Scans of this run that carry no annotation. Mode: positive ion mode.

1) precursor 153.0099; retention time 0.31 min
61.0108;29|63.9979;10|78.0135;5|79.0212;100|101.0134;17|
109.0108;20|118.0161;4|123.0082;32|141.0160;7|150.9510;45

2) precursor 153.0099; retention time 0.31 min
61.0109;53|62.9901;12|63.9979;33|72.9371;8|79.0212;100|
101.0134;22|109.0107;22|120.9405;12|141.0160;10|150.9510;30

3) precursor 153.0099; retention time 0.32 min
61.0109;19|63.9979;5|78.0134;4|79.0213;100|101.0134;10|
109.0108;12|114.0029;7|114.9860;3|123.0082;57|150.9510;47

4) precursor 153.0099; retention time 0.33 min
61.0109;27|63.9979;11|79.0213;100|101.0134;23|109.0108;23|
114.0029;5|118.0161;5|123.0082;34|141.0159;7|150.9510;46

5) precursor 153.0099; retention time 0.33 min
61.0108;56|62.0187;8|62.9901;11|63.9979;32|79.0212;100|
101.0133;26|109.0108;27|120.9405;11|141.0159;14|150.9509;28

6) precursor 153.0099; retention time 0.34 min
61.0109;17|63.9980;6|79.0213;100|101.0134;13|109.0108;15|
114.0030;9|114.9862;5|123.0082;69|141.0160;5|150.9510;47

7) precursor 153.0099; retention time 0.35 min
61.0109;28|63.9979;12|78.0135;5|79.0212;100|101.0133;23|
109.0107;25|118.0160;5|123.0081;38|141.0159;8|150.9510;46

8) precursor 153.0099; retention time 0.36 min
61.0108;17|63.9979;7|78.0136;5|79.0212;100|101.0134;14|
109.0109;16|114.0029;10|123.0082;72|141.0157;5|150.9510;48

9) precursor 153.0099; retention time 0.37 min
61.0108;54|62.0187;8|62.9901;12|63.9979;34|79.0212;100|
101.0134;26|109.0108;27|120.9406;10|141.0159;13|150.9509;27

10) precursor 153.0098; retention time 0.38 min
61.0109;19|63.9979;6|79.0212;100|101.0134;14|109.0107;15|
114.0030;9|123.0082;83|132.0135;6|141.0160;5|150.9510;45

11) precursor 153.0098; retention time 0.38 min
61.0108;28|63.9979;10|78.0134;5|79.0212;100|101.0134;25|
109.0108;24|114.0028;5|123.0082;39|141.0160;7|150.9510;41

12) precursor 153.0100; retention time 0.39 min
61.0109;50|62.0186;9|62.9901;12|63.9979;36|79.0212;100|
101.0134;33|109.0108;29|120.9404;9|141.0159;15|150.9511;29

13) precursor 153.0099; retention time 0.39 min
61.0108;16|63.9980;6|78.0134;5|79.0212;100|101.0133;17|
109.0108;17|114.0030;16|123.0081;82|141.0161;5|150.9510;45

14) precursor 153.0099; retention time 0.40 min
61.0108;27|63.9979;11|79.0212;100|101.0133;28|109.0108;32|
114.0029;8|118.0158;6|123.0081;51|141.0160;10|150.9511;44

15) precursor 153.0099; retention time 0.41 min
61.0108;18|63.9979;7|79.0213;100|101.0133;16|109.0108;19|
114.0029;9|123.0082;78|132.0137;7|141.0161;5|150.9510;44

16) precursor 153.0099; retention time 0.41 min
61.0108;56|62.9901;12|63.9979;33|79.0212;100|97.0077;9|
101.0133;28|109.0108;32|120.9404;10|141.0159;15|150.9510;26

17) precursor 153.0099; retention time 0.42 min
61.0108;18|63.9979;5|79.0212;100|101.0134;17|109.0108;16|
114.0029;10|114.9859;4|123.0081;74|141.0162;5|150.9510;44

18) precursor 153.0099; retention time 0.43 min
61.0109;30|63.9979;11|78.0135;5|79.0212;100|101.0134;27|
109.0109;30|114.0028;6|123.0082;45|141.0161;10|150.9510;40

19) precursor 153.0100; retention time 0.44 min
61.0109;52|62.0187;9|62.9901;13|63.9979;35|79.0212;100|
101.0134;30|109.0108;28|120.9407;9|141.0160;15|150.9511;27

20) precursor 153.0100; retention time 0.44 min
61.0109;20|63.9979;5|79.0212;100|101.0133;16|109.0107;18|
114.0028;12|123.0082;82|132.0135;4|141.0157;4|150.9510;45

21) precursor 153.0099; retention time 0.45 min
61.0109;25|62.9901;4|63.9979;10|79.0213;100|101.0134;29|
109.0108;32|114.0031;5|123.0082;45|141.0161;9|150.9511;41

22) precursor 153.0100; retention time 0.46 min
61.0109;53|62.0186;9|62.9901;14|63.9979;31|79.0212;100|
101.0134;29|109.0109;32|120.9405;10|141.0159;18|150.9510;27

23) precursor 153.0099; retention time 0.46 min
61.0108;18|63.9980;6|79.0213;100|101.0134;15|109.0107;16|
114.0030;12|123.0082;72|132.0135;5|141.0159;4|150.9510;46

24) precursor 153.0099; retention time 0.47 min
61.0109;29|63.9978;12|79.0212;100|101.0133;35|109.0107;35|
114.0030;5|118.0159;6|123.0081;51|141.0159;10|150.9509;44

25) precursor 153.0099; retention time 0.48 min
61.0108;15|63.9978;5|78.0134;5|79.0212;100|101.0134;16|
109.0106;15|114.0029;11|123.0082;78|141.0157;5|150.9510;44

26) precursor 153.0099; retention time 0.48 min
61.0108;62|62.9900;11|63.9979;41|79.0212;100|97.0075;8|
101.0133;33|109.0107;38|120.9403;13|141.0161;17|150.9509;25

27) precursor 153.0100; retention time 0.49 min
61.0109;26|63.9979;11|79.0213;100|101.0134;36|109.0108;34|
114.0030;8|118.0158;6|123.0082;56|141.0156;11|150.9510;36

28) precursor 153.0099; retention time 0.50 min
61.0108;18|63.9977;6|79.0212;100|101.0133;17|109.0108;23|
114.0030;11|123.0081;91|132.0135;6|141.0160;7|150.9510;42

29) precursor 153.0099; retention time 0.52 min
61.0108;16|63.9979;6|79.0212;95|101.0133;19|109.0107;17|
114.0031;12|118.0162;5|123.0081;100|132.0139;5|150.9509;40

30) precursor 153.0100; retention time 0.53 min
61.0109;26|63.9980;11|79.0213;100|101.0134;33|109.0109;37|
114.0032;6|118.0161;8|123.0081;56|141.0163;14|150.9510;42

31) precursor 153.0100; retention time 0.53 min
61.0108;20|63.9978;6|78.0134;6|79.0212;94|101.0135;18|
109.0107;19|114.0031;12|123.0082;100|132.0133;10|150.9512;36

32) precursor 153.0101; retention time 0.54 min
61.0109;49|62.9901;10|63.9979;35|72.9372;8|79.0212;100|
101.0134;37|109.0107;28|120.9403;10|141.0159;18|150.9506;30

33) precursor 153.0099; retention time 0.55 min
61.0109;16|63.9977;6|79.0212;93|101.0132;21|109.0108;23|
114.0030;11|123.0081;100|132.0134;8|141.0159;5|150.9510;43

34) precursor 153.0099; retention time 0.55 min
61.0108;26|63.9978;7|79.0212;100|101.0133;32|109.0107;33|
114.0031;7|118.0159;9|123.0081;62|141.0162;15|150.9510;38

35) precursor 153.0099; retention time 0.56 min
61.0108;55|62.9901;13|63.9979;36|79.0212;100|97.0077;10|
101.0134;41|109.0107;44|120.9407;12|141.0159;26|150.9508;19

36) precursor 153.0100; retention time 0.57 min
61.0109;25|63.9979;9|79.0212;100|101.0134;36|109.0107;47|
114.0030;8|118.0155;8|123.0082;58|141.0153;14|150.9508;35

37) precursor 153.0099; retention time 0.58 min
61.0108;62|62.0186;10|63.9979;40|79.0212;100|97.0076;13|
101.0135;41|109.0107;48|120.9401;10|141.0161;26|150.9513;19

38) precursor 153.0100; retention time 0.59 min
61.0108;16|79.0212;90|101.0130;15|109.0110;28|114.0029;11|
114.9863;4|123.0081;100|132.0132;10|141.0162;4|150.9511;40

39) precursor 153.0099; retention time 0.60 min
61.0108;32|63.9979;13|79.0212;100|101.0133;39|109.0107;41|
114.0029;11|118.0160;11|123.0081;73|141.0160;14|150.9507;37

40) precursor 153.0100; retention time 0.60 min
61.0109;15|79.0213;66|101.0133;14|109.0108;19|114.0028;8|
118.0157;3|123.0081;100|132.0134;4|141.0167;3|150.9506;31

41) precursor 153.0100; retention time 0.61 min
61.0108;52|63.9978;41|79.0212;100|97.0076;15|101.0133;38|
109.0109;46|110.0186;8|118.0160;7|141.0163;26|150.9510;25

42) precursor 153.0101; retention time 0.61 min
61.0109;33|63.9980;10|79.0212;100|101.0133;40|109.0107;51|
114.0035;10|118.0158;10|123.0082;79|141.0164;16|150.9509;42

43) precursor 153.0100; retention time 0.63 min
61.0107;12|79.0212;85|101.0131;23|109.0111;15|114.0028;9|
118.0158;5|122.9408;8|123.0081;100|141.0155;8|150.9510;37

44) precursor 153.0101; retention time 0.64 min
61.0108;31|63.9979;7|79.0213;100|101.0134;54|109.0107;41|
114.0033;12|118.0163;6|123.0081;95|141.0161;13|150.9509;42

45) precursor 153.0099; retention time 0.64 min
61.0109;48|62.9901;16|63.9978;40|79.0212;100|97.0077;7|
101.0133;35|109.0108;56|118.0159;8|141.0161;23|150.9515;20

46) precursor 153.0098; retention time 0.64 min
61.0108;17|79.0212;80|101.0140;21|109.0102;21|114.0033;7|
123.0082;100|132.0126;4|134.9560;7|141.0157;5|150.9511;36

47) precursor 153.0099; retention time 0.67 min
61.0109;55|62.9901;9|63.9979;37|72.9372;11|79.0214;100|
101.0134;40|109.0108;36|137.9279;13|141.0161;23|150.9512;23

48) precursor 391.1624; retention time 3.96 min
95.0094;6|216.0242;13|216.0491;20|257.9107;5|315.2550;5|
391.1626;100

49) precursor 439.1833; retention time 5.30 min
130.1438;3|146.0402;3|220.8224;3|367.1959;4|394.1635;5|
395.1919;11|411.1810;13|422.1554;20|433.7025;3|439.1809;100

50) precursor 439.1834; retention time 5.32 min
60.9383;5|125.9454;5|203.2457;6|304.2454;6|395.1956;6|
411.1765;12|422.1577;20|439.1852;100

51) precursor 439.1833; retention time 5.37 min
149.1330;5|189.1637;21|191.1790;20|203.1791;40|205.1949;5|
304.2592;5|395.1977;7|411.1872;5|422.1550;9|439.1808;100

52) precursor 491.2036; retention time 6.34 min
105.0335;100|145.0394;4|215.2592;34|308.7705;4|354.1464;23|
377.1327;5|445.1631;4|491.2032;80

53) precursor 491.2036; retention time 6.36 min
64.0592;5|80.9214;5|105.0334;100|215.2536;36|234.7326;6|
304.2560;9|321.6909;6|354.1463;27|377.1327;7|491.2029;82

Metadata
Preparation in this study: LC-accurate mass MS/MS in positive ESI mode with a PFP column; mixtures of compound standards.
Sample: material: mixture of reference compounds (metabolites and exposome chemicals); method: positive ESI, PFP column; run type: standard
Data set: 2022 CASMI Contest - Raw Data
Repository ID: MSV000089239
